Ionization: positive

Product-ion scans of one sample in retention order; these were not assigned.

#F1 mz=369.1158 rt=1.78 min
peak_mz = [369.1117, 324.2034, 206.0431, 245.0778, 282.0694, 194.0659, 119.0325, 353.1030, 87.0451, 253.0275, 209.0975, 220.1489, 145.0847, 211.0962]
int = [100, 18, 12, 10, 10, 10, 9, 9, 9, 9, 8, 8, 8, 8]

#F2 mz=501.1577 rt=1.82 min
peak_mz = [501.1601, 137.0591, 285.1703, 283.1479, 203.0518, 299.1473, 369.1166, 498.2868, 323.1496, 499.1825, 400.0915, 317.0845, 131.0732, 139.0773]
int = [100, 18, 5, 4, 4, 4, 3, 3, 3, 3, 3, 3, 3, 3]

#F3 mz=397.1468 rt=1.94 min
peak_mz = [397.1431, 209.0762, 167.0654, 234.0822, 267.0613, 365.2477, 332.1182, 149.0632, 315.1262, 259.0647, 105.0665, 213.0061, 221.0101, 300.0831]
int = [100, 77, 20, 13, 9, 8, 7, 6, 6, 6, 6, 5, 5, 5]

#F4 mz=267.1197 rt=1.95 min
peak_mz = [267.1187, 259.0635, 251.0584, 227.0525, 209.0854, 188.0380, 237.0017, 176.9941, 86.0987, 193.0460, 203.0008, 160.1175, 164.9836, 260.0922]
int = [100, 18, 16, 15, 13, 11, 10, 9, 8, 8, 8, 8, 8, 8]

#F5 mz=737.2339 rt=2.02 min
peak_mz = [498.1502, 185.0791, 517.1234, 499.1512, 501.1586, 259.0644, 499.6635, 153.0895, 351.1048, 115.0383, 427.0934, 385.0799, 500.1536, 186.0870]
int = [100, 21, 17, 11, 6, 5, 5, 5, 4, 4, 4, 4, 4, 3]

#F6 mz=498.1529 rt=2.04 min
peak_mz = [185.0806, 498.1477, 281.0999, 227.0934, 209.0802, 133.0491, 317.1259, 186.0854, 153.0552, 259.0648, 154.0586, 299.1173, 182.0583, 311.1129]
int = [100, 25, 18, 16, 13, 12, 10, 9, 9, 7, 7, 7, 6, 5]

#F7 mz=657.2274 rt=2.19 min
peak_mz = [271.0314, 156.0116, 273.0262, 272.0329, 207.1374, 157.0114, 268.1232, 225.1464, 108.0428, 269.1414, 595.2079, 409.1784, 601.9473, 596.6327]
int = [100, 34, 13, 13, 5, 4, 3, 2, 2, 2, 2, 2, 2, 2]

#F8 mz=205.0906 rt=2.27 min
peak_mz = [205.0897, 183.0759, 161.0625, 187.0912, 141.0921, 151.0778, 174.0332, 117.0620, 177.0949, 174.0693, 188.0670, 132.9950, 83.0506, 95.0830]
int = [100, 10, 10, 9, 8, 7, 7, 5, 5, 5, 4, 4, 4, 4]

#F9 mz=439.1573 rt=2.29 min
peak_mz = [439.1592, 305.1072, 251.1283, 137.0554, 179.0716, 210.1115, 253.0998, 193.0643, 221.0833, 237.1104, 437.1590, 150.0695, 163.0579, 139.0485]
int = [100, 14, 10, 9, 7, 7, 6, 6, 6, 5, 5, 5, 5, 5]

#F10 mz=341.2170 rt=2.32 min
peak_mz = [133.0840, 89.0592, 181.0493, 235.1544, 339.1765, 134.0877, 239.1471, 283.1805, 147.1045, 325.0865, 105.0361, 122.0504, 179.1048, 280.1493]
int = [100, 53, 27, 26, 23, 21, 16, 15, 12, 9, 7, 7, 7, 7]

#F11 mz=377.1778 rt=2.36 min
peak_mz = [377.1774, 319.1741, 285.1150, 328.1315, 246.1357, 327.1186, 366.6555, 305.1361, 201.0504, 326.1641, 140.0424, 313.1616, 133.0984, 100.0476]
int = [100, 14, 4, 4, 4, 4, 4, 4, 3, 3, 3, 3, 3, 3]

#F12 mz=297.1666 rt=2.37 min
peak_mz = [297.1679, 149.0583, 295.1566, 181.0487, 119.0458, 143.0748, 277.1209, 245.1223, 145.0663, 279.1385, 269.0784, 295.1236, 281.0754, 169.0397]
int = [100, 32, 17, 16, 10, 10, 10, 9, 9, 8, 7, 7, 7, 7]
